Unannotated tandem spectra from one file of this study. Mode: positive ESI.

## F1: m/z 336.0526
strong (>30%): 251.0348 253.0146
medium (5-30%): 179.0141 191.0146 207.0453 209.0247 233.0247 246.0316 249.0186 277.0153

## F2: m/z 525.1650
strong (>30%): 285.0694
medium (5-30%): 181.0832 223.0959 241.0792 286.0726 421.1073 445.1561 465.0985 466.1017
weak (<5%): 507.1081

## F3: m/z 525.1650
strong (>30%): 285.0696
medium (5-30%): 181.0851 223.0962 241.0802 465.0982 487.1517
weak (<5%): 235.0385 286.0727 445.1561 507.1050

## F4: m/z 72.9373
strong (>30%): 55.9348 72.9370
medium (5-30%): 44.0488 45.0344

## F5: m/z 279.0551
strong (>30%): 163.0416 235.0620
medium (5-30%): 56.9653 189.0570 191.0726 217.0482 261.0408
weak (<5%): 147.0124 218.0946 236.0657

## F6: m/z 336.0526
strong (>30%): 251.0370 253.0138
medium (5-30%): 191.0141 192.1457 207.0459 209.0243 231.0056 233.0247 246.0326 304.0893

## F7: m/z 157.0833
strong (>30%): 52.9479 83.9298 96.9371 128.0609
medium (5-30%): 57.0323 67.9341 95.0847 111.9068 124.9665 142.0733

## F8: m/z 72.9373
strong (>30%): 55.9348 72.9372
medium (5-30%): 41.0391 45.0342
weak (<5%): 44.9786 57.0576

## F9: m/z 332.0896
strong (>30%): 122.0613 167.1480 185.0921 197.1328 218.8681 223.0953 243.8726 269.1564 314.2080 314.2451

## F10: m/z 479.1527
strong (>30%): 479.1510
medium (5-30%): 119.0110 369.1287 399.1382 461.1387
weak (<5%): 152.1405 285.1161 345.1197 452.2204 463.1682

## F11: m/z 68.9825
strong (>30%): 41.0391 42.0352
medium (5-30%): 41.0028
weak (<5%): 41.0664

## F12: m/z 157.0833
strong (>30%): 52.9480 83.9324 96.9379 119.0203
medium (5-30%): 45.0333 51.9410 68.9400 72.9371 94.9440 116.9771

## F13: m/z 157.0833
strong (>30%): 52.9484 96.9372
medium (5-30%): 51.9414 55.9354 69.0718 83.0319 83.9297 84.9379 108.9515 108.9686

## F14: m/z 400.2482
strong (>30%): 219.1734
medium (5-30%): 136.0743 165.0547 182.0797 220.1793
weak (<5%): 119.0499 123.0416

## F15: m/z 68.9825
strong (>30%): 41.0389 42.0332

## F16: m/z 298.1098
strong (>30%): 280.0986 298.1081
medium (5-30%): 141.9969 153.9932 168.0105 196.0432 206.0605 224.0708 250.0860 278.0815

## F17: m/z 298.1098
strong (>30%): 280.0980 298.1095
medium (5-30%): 127.9791 141.9939 153.9953 168.0084 196.0404 204.0463 224.0713 250.0875

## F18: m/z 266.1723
strong (>30%): 266.1703
medium (5-30%): 43.0174 55.9339 97.9687 134.9856 190.0175 193.0487 206.1550 211.0488 220.8725

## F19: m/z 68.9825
strong (>30%): 42.0339 43.0295
medium (5-30%): 52.9389 56.0354

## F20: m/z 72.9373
strong (>30%): 55.9345 72.9371
medium (5-30%): 44.9918 45.0342

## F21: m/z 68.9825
strong (>30%): 40.4939 42.0334

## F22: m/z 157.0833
strong (>30%): 43.0199 52.9484 56.9423 83.9294 96.9378
medium (5-30%): 67.9354 70.9811 84.9368 132.9035 142.0751

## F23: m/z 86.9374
strong (>30%): 69.9343
medium (5-30%): 40.9699 53.9400 70.9423
weak (<5%): 44.0499 56.9420 58.9400

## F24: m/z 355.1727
strong (>30%): 83.0861 162.9971 199.0195 217.0329 355.1733
medium (5-30%): 102.0896 157.0100 181.0085 225.1046 252.8037

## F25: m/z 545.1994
strong (>30%): 545.1979
medium (5-30%): 369.1642
weak (<5%): 199.0114 319.1144 351.2123 370.1671 388.1253 473.9576 501.2046 505.2149

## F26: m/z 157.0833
strong (>30%): 52.9480 83.9285 96.9371
medium (5-30%): 50.9528 55.0557 56.9652 59.0501 69.0176 73.0640 98.9592

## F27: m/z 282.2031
strong (>30%): 250.1766
medium (5-30%): 168.0089 171.0605 172.0662 282.2025
weak (<5%): 127.9767 140.8858 167.0115 181.1008 219.8866

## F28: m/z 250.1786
strong (>30%): 98.9829 99.0421 105.0701 120.0872 159.8732 165.0320 178.9164 200.9200 205.8601 250.1749

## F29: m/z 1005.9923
strong (>30%): 1005.9869
weak (<5%): 86.0956 263.1377 400.1953 731.8381 808.8760 809.3725 809.8778 874.9153 875.4080

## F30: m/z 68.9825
strong (>30%): 41.0388 42.0341 54.0340
medium (5-30%): 53.9389

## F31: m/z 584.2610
strong (>30%): 285.1223 299.1377 568.2427
medium (5-30%): 282.1114 287.1386 301.1525
weak (<5%): 300.1443 550.2337 567.2560 584.2576

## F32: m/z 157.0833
strong (>30%): 52.9481 96.9368
medium (5-30%): 41.0387 51.9407 69.0685 74.9375 84.9369 97.0654 99.0429 108.9496

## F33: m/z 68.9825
strong (>30%): 68.9336 69.0445

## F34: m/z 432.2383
strong (>30%): 46.0628 105.0662
medium (5-30%): 106.0691 121.0604
weak (<5%): 129.0519 208.0895 387.1734

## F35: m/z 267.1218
strong (>30%): 69.0263 93.0618 121.0563
medium (5-30%): 43.0122 45.0275 57.0271 61.0217 73.0217 83.0410 85.0201

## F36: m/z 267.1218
strong (>30%): 69.0249 93.0603 121.0543
medium (5-30%): 43.0106 57.0253 61.0198 81.0243 83.0395 85.0186 111.0340

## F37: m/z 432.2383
strong (>30%): 46.0592 105.0614
medium (5-30%): 121.0564
weak (<5%): 106.0641 129.0478 147.0543

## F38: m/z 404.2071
strong (>30%): 105.0613 121.0560
medium (5-30%): 69.0263 111.0349 129.0451 147.0559
weak (<5%): 83.0410 93.0617 106.0648 267.1123

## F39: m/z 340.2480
strong (>30%): 85.0199
medium (5-30%): 59.0655 60.0730 95.0765 109.0932 144.0917 179.1344 281.1643
weak (<5%): 58.0582 81.0608

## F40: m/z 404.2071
strong (>30%): 105.0608 121.0552
medium (5-30%): 69.0257 129.0446 147.0555
weak (<5%): 57.0261 81.0254 83.0402 85.0195 111.0348

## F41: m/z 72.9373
strong (>30%): 55.9296
medium (5-30%): 45.0298
weak (<5%): 42.0301 43.0133 44.0439 44.9876 56.0516 57.0520

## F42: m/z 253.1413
strong (>30%): 43.0162 57.0680 85.0627 98.9710 109.0301 109.0948 123.0433 177.9109 189.1621 197.1339

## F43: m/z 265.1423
strong (>30%): 80.0484 94.0717 103.0529 105.0683 119.0862 122.9866 124.9875 192.8780 221.1317
medium (5-30%): 179.0547

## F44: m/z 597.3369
strong (>30%): 84.0802 421.3072
medium (5-30%): 421.1501 422.3064 499.3079 579.1924 579.3239 580.3220 597.3381
weak (<5%): 294.1027

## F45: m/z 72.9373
strong (>30%): 55.9348 72.9372
medium (5-30%): 45.0344
weak (<5%): 42.0334

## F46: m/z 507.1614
strong (>30%): 113.9635 193.9199 345.1484 425.1056
medium (5-30%): 154.9899 234.9447 426.1099
weak (<5%): 192.9208 194.9212 346.1498

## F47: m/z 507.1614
strong (>30%): 113.9635 193.9198 234.9463 345.1498 425.1073
medium (5-30%): 154.9889 426.1103 466.1296
weak (<5%): 72.9376 346.1552

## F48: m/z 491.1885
strong (>30%): 136.9214 177.9477 409.1334
medium (5-30%): 97.9927 255.2081 410.1390 450.1673
weak (<5%): 298.2642 322.1732 396.2789

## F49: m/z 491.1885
strong (>30%): 136.9215 177.9481 409.1351
medium (5-30%): 255.2073 410.1339
weak (<5%): 115.9565 260.1346 295.2234 329.1739 450.1621

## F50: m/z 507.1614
strong (>30%): 113.9638 154.9894 193.9197 345.1492 425.1058
medium (5-30%): 234.9457 426.1092
weak (<5%): 161.9714 194.9207 346.1508

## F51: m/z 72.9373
strong (>30%): 55.9349 72.9374
medium (5-30%): 45.0346
weak (<5%): 43.0359

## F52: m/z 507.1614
strong (>30%): 113.9633 193.9201 425.1048
medium (5-30%): 154.9910 234.9466 331.2241 345.1503 426.1060
weak (<5%): 161.9694 439.8487

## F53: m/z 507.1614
strong (>30%): 113.9636 193.9200 345.1492 425.1081
medium (5-30%): 154.9903 192.9240 194.9165 234.9435 462.4675
weak (<5%): 426.1095

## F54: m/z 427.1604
strong (>30%): 209.1165 251.1265 367.1372
medium (5-30%): 141.0188 275.1244 409.1484
weak (<5%): 97.0661 135.0452 252.1297 409.2640

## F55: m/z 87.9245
strong (>30%): 42.0352 43.0552 46.0660 46.9877 55.9348 55.9575
medium (5-30%): 44.0131 60.0797 69.9352 72.9361

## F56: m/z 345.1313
strong (>30%): 271.1037 345.1308
medium (5-30%): 67.0557 95.0836 109.1023 154.0977 169.0766 269.1274 285.1212 312.1156

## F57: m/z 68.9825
strong (>30%): 41.0390 52.9401
medium (5-30%): 53.0381 53.9397
weak (<5%): 52.1711

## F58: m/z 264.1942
strong (>30%): 81.0695 83.0834 84.9612 157.8727 163.0201 175.0221 201.8634 202.8719
medium (5-30%): 153.0843 208.0915

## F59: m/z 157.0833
strong (>30%): 52.9480 96.9376
medium (5-30%): 51.9409 56.9437 80.9536 83.9306 94.9415 124.9554 129.0686 142.0784

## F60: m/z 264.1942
strong (>30%): 129.8785 157.8747 201.8625
medium (5-30%): 55.9343 107.9632 158.8759 178.1591 187.1080 204.8284 206.0209

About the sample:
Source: Homo sapiens
Acquired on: 6545 Q-TOF LC/MS
Study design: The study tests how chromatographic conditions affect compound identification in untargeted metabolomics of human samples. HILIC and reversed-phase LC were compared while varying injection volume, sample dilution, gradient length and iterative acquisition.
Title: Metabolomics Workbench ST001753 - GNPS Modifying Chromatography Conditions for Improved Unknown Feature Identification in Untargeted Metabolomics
